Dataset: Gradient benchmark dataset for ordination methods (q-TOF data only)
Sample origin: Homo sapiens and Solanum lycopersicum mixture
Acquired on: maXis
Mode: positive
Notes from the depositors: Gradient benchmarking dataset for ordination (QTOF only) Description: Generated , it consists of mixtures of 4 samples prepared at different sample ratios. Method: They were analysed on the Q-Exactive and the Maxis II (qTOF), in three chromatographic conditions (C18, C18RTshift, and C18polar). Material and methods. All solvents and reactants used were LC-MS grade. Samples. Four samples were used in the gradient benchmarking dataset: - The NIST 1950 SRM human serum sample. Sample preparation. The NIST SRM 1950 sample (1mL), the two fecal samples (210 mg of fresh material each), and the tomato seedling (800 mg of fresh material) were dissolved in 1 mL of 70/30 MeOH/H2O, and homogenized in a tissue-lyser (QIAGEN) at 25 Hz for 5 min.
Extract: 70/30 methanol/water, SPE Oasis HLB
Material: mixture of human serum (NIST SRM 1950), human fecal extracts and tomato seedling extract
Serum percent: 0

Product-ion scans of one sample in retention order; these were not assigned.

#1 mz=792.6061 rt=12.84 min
[335.260]=100
[261.223]=22
[336.263]=19
[519.297]=17
[337.273]=10
[259.206]=9
[184.073]=9
[595.471]=9
[121.100]=6
[133.102]=6
[161.135]=5
[159.117]=5
[613.477]=4
[163.147]=4
[149.131]=4
[147.115]=4
[243.211]=4
[173.133]=4

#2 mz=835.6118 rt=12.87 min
[335.258]=100
[184.074]=27
[261.221]=22
[575.499]=20
[336.264]=17
[121.101]=16
[147.118]=14
[595.470]=13
[135.117]=11
[145.102]=11
[337.290]=10
[149.134]=10
[333.247]=9
[576.504]=9
[259.209]=7
[244.215]=7
[197.082]=7
[185.133]=7
[317.246]=6
[109.101]=6
[371.161]=6
[161.133]=6
[95.071]=6
[613.489]=6
[179.147]=5
[397.328]=5

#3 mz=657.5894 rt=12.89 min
[357.278]=100
[358.281]=33
[265.248]=12
[195.138]=10
[303.235]=9
[261.178]=9
[119.084]=8
[97.094]=8
[201.163]=8
[177.159]=8
[175.148]=7
[275.201]=7
[262.179]=7
[133.101]=7
[247.236]=7
[215.179]=7
[321.260]=7
[147.110]=6
[359.291]=6
[167.146]=5
[187.150]=5
[149.133]=5
[243.204]=4
[167.104]=4
[173.128]=4
[297.219]=4

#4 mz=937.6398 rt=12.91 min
[797.516]=100
[798.516]=44
[659.356]=22
[519.283]=21
[681.348]=14
[799.528]=12
[797.415]=10
[336.269]=10
[682.341]=8

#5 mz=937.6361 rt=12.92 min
[659.362]=100
[681.341]=63
[797.521]=41
[660.358]=37
[798.519]=36
[682.342]=22
[775.532]=18
[313.271]=18
[519.287]=13
[661.358]=12
[239.239]=11
[520.289]=8
[776.536]=8
[337.267]=8
[799.513]=8
[347.114]=7
[436.996]=7
[659.234]=7
[660.303]=7

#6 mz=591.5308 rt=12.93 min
[313.274]=100
[335.260]=65
[261.220]=47
[310.311]=26
[314.276]=14
[336.263]=14
[573.485]=12
[109.101]=11
[262.222]=10
[131.086]=9
[95.085]=9
[173.133]=8
[149.132]=8
[187.149]=8
[239.237]=8
[135.113]=7
[257.247]=7
[243.218]=7
[123.113]=6
[163.148]=6
[175.150]=6
[574.494]=6
[309.325]=6
[327.343]=5
[107.085]=5
[161.133]=5
[159.116]=4

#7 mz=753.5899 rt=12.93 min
[313.275]=100
[335.260]=60
[261.222]=28
[314.280]=23
[573.489]=19
[336.265]=18
[133.100]=9
[95.085]=9
[574.493]=8
[135.119]=7
[149.134]=7
[627.460]=7
[119.085]=6
[159.123]=6
[262.231]=5
[351.239]=5
[239.244]=5
[243.212]=5
[205.159]=5
[369.249]=5
[109.103]=5
[629.479]=4
[105.071]=4
[210.137]=4
[219.174]=4
[184.075]=4
[127.039]=4
[337.267]=4

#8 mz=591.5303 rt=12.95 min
[313.273]=100
[335.259]=64
[261.222]=55
[314.279]=21
[336.261]=18
[243.212]=16
[121.100]=14
[149.132]=13
[310.311]=12
[262.227]=10
[573.493]=10
[95.085]=10
[135.115]=10
[239.236]=10
[109.101]=10
[257.246]=9
[173.132]=9
[147.116]=9
[133.101]=8
[145.103]=8
[123.116]=7
[107.085]=7
[163.149]=7
[131.087]=7
[187.150]=6
[159.115]=6
[574.494]=6
[317.250]=5

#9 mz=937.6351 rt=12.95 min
[659.361]=100
[681.346]=84
[660.369]=42
[682.347]=33
[775.539]=29
[776.531]=16
[313.273]=11
[659.287]=10
[336.265]=9

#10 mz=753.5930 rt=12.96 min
[313.274]=100
[335.259]=48
[261.222]=30
[314.276]=19
[573.484]=14
[336.260]=13
[135.117]=8
[243.215]=6
[121.100]=6
[574.490]=6
[257.245]=6
[145.102]=5
[95.088]=5
[262.222]=5
[369.243]=4
[123.115]=4
[239.236]=4
[173.134]=4

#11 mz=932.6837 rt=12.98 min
[313.274]=100
[335.261]=92
[261.222]=40
[573.491]=27
[314.278]=22
[336.262]=15
[574.500]=11
[335.209]=11
[317.250]=9
[262.229]=8
[173.133]=8
[659.368]=8
[681.344]=8
[575.497]=6
[591.508]=5
[149.130]=5
[519.292]=5
[163.150]=4
[243.207]=4

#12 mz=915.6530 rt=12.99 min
[313.272]=100
[335.258]=94
[261.222]=60
[573.490]=24
[314.279]=21
[239.239]=21
[187.150]=12
[317.252]=12
[163.061]=11
[336.269]=9
[497.306]=8
[149.132]=8
[91.040]=7
[95.086]=7
[574.507]=7
[315.242]=7
[123.120]=6
[341.248]=6
[231.170]=6
[387.250]=6
[279.244]=6
[388.234]=5
[119.085]=5
[369.245]=5
[370.244]=5
[121.097]=5
[479.308]=5
[262.222]=5

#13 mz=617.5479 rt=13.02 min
[540.009]=100
[477.989]=37
[558.022]=32
[337.278]=29
[599.506]=28
[339.293]=25
[455.992]=24
[475.994]=23
[393.974]=21
[415.978]=18
[615.582]=17
[95.086]=16
[175.151]=16
[109.100]=15
[149.132]=13
[351.955]=12
[525.461]=12
[600.512]=11
[543.476]=11
[544.484]=11
[331.953]=11
[303.271]=11
[338.281]=11
[275.239]=10
[269.946]=10
[173.133]=10
[353.956]=10
[107.084]=10

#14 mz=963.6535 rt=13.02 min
[683.363]=100
[684.352]=57
[335.256]=32
[521.309]=23
[801.548]=22
[685.372]=20
[337.271]=17

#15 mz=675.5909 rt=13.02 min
[357.279]=100
[358.284]=22
[221.154]=16
[147.111]=14
[357.240]=10
[339.281]=9
[283.260]=8
[203.184]=8
[261.189]=7
[265.252]=7
[276.210]=6
[247.174]=6
[229.161]=6
[673.502]=6
[91.055]=6
[229.198]=6
[207.136]=6
[295.180]=6
[123.044]=6
[215.181]=6
[249.190]=6
[223.165]=5
[335.190]=5
[277.178]=5
[302.212]=5
[673.432]=5
[124.092]=5
[340.272]=5

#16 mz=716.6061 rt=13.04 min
[264.269]=100
[252.270]=24
[265.271]=23
[518.495]=15
[282.279]=12
[253.273]=6
[536.504]=6
[506.494]=6
[520.505]=4

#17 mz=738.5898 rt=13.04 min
[625.446]=100
[626.442]=80
[627.450]=27
[374.238]=23
[611.474]=21
[184.071]=19
[373.239]=17
[90.977]=17
[95.085]=15
[736.522]=15

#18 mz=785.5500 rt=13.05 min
[184.073]=100
[185.076]=6
[507.295]=4

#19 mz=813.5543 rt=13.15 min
[184.073]=100
[185.076]=7
[533.282]=5
[535.293]=4
[637.468]=4

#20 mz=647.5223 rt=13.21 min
[335.218]=100
[391.246]=83
[313.274]=30
[336.225]=19
[264.266]=16
[392.248]=14
[162.908]=11
[119.086]=10
[208.921]=9
[483.212]=9

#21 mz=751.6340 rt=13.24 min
[357.279]=100
[358.287]=21
[195.139]=11
[261.189]=10
[626.446]=9
[625.435]=8
[275.196]=7
[163.146]=7
[339.274]=6
[247.169]=6
[340.272]=6
[748.494]=5
[709.381]=5
[321.255]=5
[147.115]=4
[184.073]=4
[175.138]=4

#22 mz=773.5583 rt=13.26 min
[495.292]=100
[184.074]=91
[519.305]=69
[277.178]=61
[493.280]=60
[397.268]=46
[521.313]=39
[771.501]=37
[496.299]=32
[658.463]=32
[137.059]=31
[335.256]=30
[278.182]=29
[87.044]=24
[613.398]=23
[433.226]=23
[135.119]=23
[606.414]=22
[342.282]=22
[311.254]=21
[127.036]=21
[185.039]=21
[442.144]=21
[133.104]=21
[224.160]=20
[279.228]=20
[295.179]=20
[313.273]=20

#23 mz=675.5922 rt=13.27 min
[357.278]=100
[358.283]=20
[339.267]=13
[265.253]=10
[215.179]=9
[311.273]=8
[261.186]=7
[247.171]=7
[247.243]=7
[149.131]=6
[201.164]=6
[275.201]=6
[283.263]=6
[195.137]=5
[163.148]=5
[221.152]=5
[321.256]=5
[175.149]=5
[147.116]=4
[235.170]=4
[243.209]=4
[189.164]=4
[135.117]=4

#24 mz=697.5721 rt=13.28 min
[573.490]=100
[414.301]=58
[323.250]=44
[324.267]=39
[415.308]=35
[183.035]=31
[201.048]=30
[215.175]=29
[314.276]=28
[574.483]=27
[123.115]=25
[261.228]=25
[321.259]=24
[317.255]=24
[229.200]=22
[261.197]=21
[199.149]=20
[239.223]=20
[135.115]=19
[161.136]=19
[313.267]=19
[205.114]=18
[149.093]=18
[125.136]=17
[333.237]=17
[583.439]=16
[147.115]=16
[203.051]=16

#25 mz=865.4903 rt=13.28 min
[697.540]=100
[698.542]=40
[699.536]=10
[700.564]=4

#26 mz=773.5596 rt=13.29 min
[495.293]=100
[519.294]=64
[496.295]=25
[520.293]=21
[493.277]=20
[311.259]=18
[521.310]=9
[237.219]=7
[184.072]=7
[203.053]=6
[335.258]=6
[243.085]=6
[312.260]=6
[522.311]=6
[494.282]=5
[183.064]=5
[611.460]=4
[185.043]=4
[277.178]=4

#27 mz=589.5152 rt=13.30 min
[311.260]=100
[261.221]=95
[335.262]=64
[571.473]=57
[133.101]=26
[109.100]=25
[149.132]=25
[336.263]=23
[515.450]=21
[163.148]=20
[147.116]=19
[237.222]=19
[497.431]=18
[135.117]=18
[312.258]=18
[123.119]=18
[219.211]=17
[262.223]=16
[97.099]=15
[137.132]=15
[173.130]=15
[95.085]=15
[572.476]=13
[159.115]=13
[247.209]=13
[161.133]=13
[121.100]=13
[107.085]=12

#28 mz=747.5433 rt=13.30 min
[491.262]=100
[497.309]=64
[492.263]=29
[498.316]=15
[335.254]=9
[307.225]=9
[491.207]=8
[147.121]=7
[311.260]=7
[621.479]=6
[493.263]=6
[622.492]=6
[203.057]=5
[617.444]=5
[469.270]=4
[239.240]=4
[357.274]=4
[185.041]=4
[109.102]=4
[184.078]=4

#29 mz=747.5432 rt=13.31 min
[491.262]=100
[497.309]=43
[492.265]=27
[498.310]=14
[307.224]=10
[313.275]=9
[493.269]=6
[469.280]=5
[243.086]=5

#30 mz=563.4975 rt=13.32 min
[313.274]=100
[307.226]=57
[233.190]=52
[215.180]=48
[135.117]=33
[314.277]=28
[149.133]=19
[173.132]=19
[121.100]=17
[109.101]=14
[308.229]=14
[216.185]=13
[145.101]=12
[159.115]=12
[147.115]=12
[133.101]=11
[95.084]=11
[234.192]=10
[257.248]=10
[107.084]=10
[93.070]=8
[545.456]=8
[189.165]=7
[205.198]=7
[131.084]=7
[123.115]=6
[161.133]=6
[187.148]=6

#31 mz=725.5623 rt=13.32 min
[313.275]=100
[307.229]=42
[233.192]=25
[314.276]=23
[215.182]=22
[545.459]=15
[135.117]=15
[599.501]=11
[308.233]=11
[173.134]=10
[159.117]=10
[133.099]=9
[93.066]=9
[95.084]=9
[131.082]=8
[149.132]=7
[239.235]=7
[119.087]=7
[546.464]=7
[600.522]=6
[107.086]=6
[121.101]=6
[148.999]=6
[596.478]=6
[234.191]=6
[597.492]=5
[313.230]=5
[377.232]=5

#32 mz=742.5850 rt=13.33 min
[313.275]=100
[307.227]=71
[233.189]=35
[215.179]=30
[308.234]=28
[545.457]=26
[629.481]=24
[314.283]=16
[184.071]=13
[491.259]=11
[216.179]=11
[497.307]=10
[135.114]=9
[239.245]=8
[234.195]=8
[546.460]=8
[147.119]=7
[309.234]=7
[187.147]=7
[95.085]=7
[109.103]=6
[161.133]=6
[630.486]=6
[163.109]=6
[257.249]=6
[571.477]=6
[306.272]=5
[110.106]=5

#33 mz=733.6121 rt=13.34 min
[357.282]=100
[359.295]=37
[358.282]=30
[339.271]=14
[163.149]=13
[184.076]=12
[275.201]=10
[247.170]=10
[221.155]=9
[249.181]=9
[360.298]=9
[235.170]=9
[195.138]=8
[217.199]=8
[189.162]=7
[340.273]=7
[175.149]=7
[137.132]=7
[203.181]=6
[121.101]=6
[263.204]=5
[95.084]=5
[135.118]=5
[243.171]=5
[119.085]=5
[151.114]=5
[223.170]=5
[149.131]=5

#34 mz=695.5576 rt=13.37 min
[321.239]=100
[322.247]=23
[93.071]=16
[569.462]=13
[241.193]=11
[242.190]=11
[573.501]=10
[264.274]=10
[585.469]=9
[105.068]=8
[273.180]=8
[313.282]=8
[98.984]=8
[111.117]=7

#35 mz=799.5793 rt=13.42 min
[521.307]=100
[519.290]=91
[520.294]=21
[522.307]=16
[335.255]=13
[797.517]=13
[337.276]=10
[184.069]=9
[336.258]=9
[519.215]=7
[149.134]=6
[81.036]=6
[261.224]=6
[317.251]=6
[243.085]=5
[80.056]=5
[243.052]=5
[637.471]=5
[263.239]=5
[785.581]=5

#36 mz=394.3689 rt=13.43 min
[322.254]=100
[134.098]=76
[323.264]=45
[134.076]=40
[181.086]=35

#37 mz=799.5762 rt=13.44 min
[519.293]=100
[521.308]=98
[520.299]=25
[522.315]=22
[337.273]=10
[335.259]=8
[523.323]=5
[261.219]=4

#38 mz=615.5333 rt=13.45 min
[337.272]=100
[261.222]=77
[335.260]=66
[597.485]=58
[145.101]=45
[135.116]=43
[121.102]=39
[147.117]=39
[149.132]=39
[133.101]=38
[109.101]=37
[119.085]=36
[263.236]=32
[523.453]=31
[541.466]=31
[598.495]=30
[175.150]=30
[338.281]=30
[95.085]=29
[163.150]=28
[173.132]=27
[159.117]=26
[259.207]=24
[301.254]=23
[339.289]=23
[123.116]=22
[243.212]=21
[245.227]=21

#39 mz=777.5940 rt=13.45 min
[337.274]=100
[335.259]=67
[261.221]=37
[338.277]=24
[615.498]=24
[616.500]=24
[336.261]=22
[109.100]=15
[173.134]=12
[121.101]=11
[303.233]=11
[107.086]=10
[177.163]=10
[147.115]=10
[131.084]=10
[369.246]=9
[263.236]=9
[333.244]=9
[135.118]=9
[149.135]=8
[259.208]=7
[187.147]=7
[148.119]=7
[119.086]=7
[245.222]=7
[597.481]=7
[405.262]=7
[305.250]=7

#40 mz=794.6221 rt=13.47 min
[337.275]=100
[335.260]=88
[597.488]=19
[336.262]=19
[261.221]=17
[521.305]=14
[338.279]=14
[519.289]=13
[109.102]=12
[173.130]=9
[615.499]=9
[133.102]=9
[135.115]=8
[149.133]=7
[147.117]=7
[616.496]=7
[339.285]=7
[175.143]=6
[259.204]=6
[263.242]=6
[598.494]=6
[243.212]=5
[262.231]=5
[245.229]=5
[241.192]=4
[247.203]=4

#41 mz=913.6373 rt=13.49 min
[657.346]=100
[659.376]=56
[751.528]=50
[747.499]=35
[799.535]=34
[157.120]=25
[550.466]=24
[510.280]=24
[347.098]=23

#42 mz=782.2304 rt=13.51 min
[184.074]=100
[357.067]=84
[358.068]=75
[225.046]=71
[301.061]=67
[355.073]=62
[356.078]=62
[299.062]=61
[361.026]=60
[223.065]=54
[167.056]=53
[300.063]=48
[224.064]=43
[360.025]=40
[359.032]=40
[285.010]=35
[362.027]=33
[373.102]=33
[372.098]=31
[374.110]=26
[359.072]=26
[431.089]=22
[302.061]=22
[375.071]=22
[298.085]=21
[168.057]=19
[429.088]=17
[226.045]=16

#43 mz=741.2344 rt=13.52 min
[299.062]=100
[359.029]=52
[167.055]=44
[300.064]=28
[239.096]=27
[415.037]=23
[225.043]=21
[301.061]=15
[355.069]=15
[360.032]=15
[344.977]=14
[281.051]=14
[285.009]=10
[149.046]=10
[429.087]=8
[361.031]=8
[221.083]=7
[341.015]=6
[416.037]=6
[356.070]=5
[417.038]=5
[240.094]=5
[168.057]=5
[345.980]=5
[282.055]=4
[226.043]=4

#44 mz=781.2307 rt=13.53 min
[357.069]=100
[355.070]=89
[299.063]=69
[356.071]=66
[301.061]=43
[361.030]=43
[359.030]=41
[223.065]=37
[360.029]=37
[300.061]=36
[358.070]=26
[285.008]=26
[287.007]=24
[225.057]=23
[286.012]=22
[225.047]=22
[371.101]=22
[167.055]=18
[224.065]=17
[373.100]=17
[431.089]=15
[149.044]=15
[168.055]=14
[374.088]=13
[362.031]=13
[432.089]=13
[302.061]=13
[184.073]=12

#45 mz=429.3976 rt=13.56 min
[165.092]=100
[191.107]=29
[149.096]=23
[205.123]=20
[163.112]=17
[177.095]=14
[166.092]=14
[219.138]=13
[233.155]=9
[204.121]=8
[175.109]=8
[177.130]=7
[192.114]=7
[123.118]=7
[289.219]=6
[187.147]=6
[317.248]=6
[345.279]=6
[189.129]=6
[187.113]=6
[109.105]=6
[203.143]=5
[137.095]=5
[159.115]=5
[206.124]=5
[201.128]=5
[203.101]=5
[177.061]=5

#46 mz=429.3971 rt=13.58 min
[165.091]=100
[205.124]=29
[191.106]=24
[177.092]=22
[163.111]=18
[149.096]=17
[166.095]=12
[219.139]=11
[201.127]=8
[175.112]=7
[233.154]=5
[137.096]=5
[187.113]=4
[177.128]=4
[135.079]=4

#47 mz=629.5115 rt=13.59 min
[107.084]=100
[313.280]=94
[213.163]=92
[317.210]=90
[189.165]=88
[627.549]=83
[609.533]=82
[159.117]=77
[373.240]=68
[229.194]=64
[187.148]=63
[175.150]=58
[145.101]=54
[191.181]=50
[314.280]=50
[203.181]=48
[135.116]=47
[105.068]=46
[133.099]=43
[185.132]=42
[201.168]=42
[149.130]=41
[163.146]=41
[352.314]=40
[299.064]=37
[337.268]=37
[349.298]=37
[257.232]=35

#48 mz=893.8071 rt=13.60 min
[429.372]=100
[165.092]=36
[430.377]=33
[163.112]=8
[205.123]=6
[431.379]=5

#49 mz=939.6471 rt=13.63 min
[659.362]=100
[660.356]=43
[683.363]=34
[684.363]=28
[778.553]=13
[403.126]=12

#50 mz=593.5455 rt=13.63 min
[313.275]=100
[337.273]=63
[314.272]=24
[310.310]=18
[338.278]=18
[263.238]=13
[95.085]=12
[575.500]=11
[239.235]=11
[123.118]=9
[245.226]=8
[257.248]=7
[175.150]=7
[109.101]=6
[327.334]=6
[576.510]=5
[240.238]=4

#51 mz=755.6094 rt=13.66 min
[313.275]=100
[337.273]=56
[314.280]=25
[575.507]=23
[338.276]=12
[263.242]=10
[576.502]=10
[239.240]=6
[371.256]=5
[135.117]=4
[163.144]=4
[575.449]=4
[184.070]=4
